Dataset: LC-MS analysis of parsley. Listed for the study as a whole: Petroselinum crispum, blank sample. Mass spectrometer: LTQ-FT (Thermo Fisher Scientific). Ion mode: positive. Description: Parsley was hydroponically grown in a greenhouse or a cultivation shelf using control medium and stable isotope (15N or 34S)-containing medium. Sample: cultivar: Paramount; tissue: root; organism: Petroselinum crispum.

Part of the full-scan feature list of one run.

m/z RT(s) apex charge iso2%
1105.755 6256 3.3e4 - -
614.340 6259 6.0e4 - -
552.909 6259 4.6e4 - -
502.645 6259 3.2e4 - -
552.899 6261 5.3e4 - -
502.636 6261 3.4e4 - -
552.889 6264 5.7e4 - -
568.549 6264 4.2e4 - -
600.419 6266 4.5e4 1 -
561.379 6267 4.8e4 1 -
614.290 6273 5.1e4 - -
552.862 6273 4.6e4 - -
691.072 6273 4.5e4 - -
614.303 6275 7.3e4 - -
502.612 6275 3.9e4 - -
394.911 6275 3.2e4 - -
502.638 6286 3.8e4 - -
394.930 6286 3.0e4 - -
614.327 6288 6.7e4 - -
691.116 6288 5.5e4 - -
552.896 6288 5.5e4 - -
789.842 6288 3.5e4 - -
502.633 6288 3.2e4 - -
282.279 6293 1.2e5 1 -
502.625 6293 3.8e4 - -
394.922 6293 3.0e4 - -
1382.152 6293 2.9e4 - -
614.314 6295 6.6e4 - -
552.880 6298 5.5e4 - -
502.618 6298 3.9e4 - -
552.870 6298 3.2e4 - -
394.917 6298 3.0e4 - -
691.086 6306 3.1e4 - -
355.070 6308 1.3e5 1 20
445.120 6308 9.0e4 1 16
429.088 6308 7.3e4 1 16
1121.996 6308 6.8e4 - -
614.327 6308 6.4e4 - -
552.896 6308 5.7e4 - -
691.117 6308 5.4e4 - -
354.318 6308 4.5e4 - -
322.077 6308 4.3e4 - -
503.107 6308 3.8e4 1 19
789.842 6308 3.7e4 - -
297.082 6308 3.6e4 - -
563.074 6308 3.2e4 - -
489.055 6308 3.0e4 - -
356.069 6308 2.9e4 - -
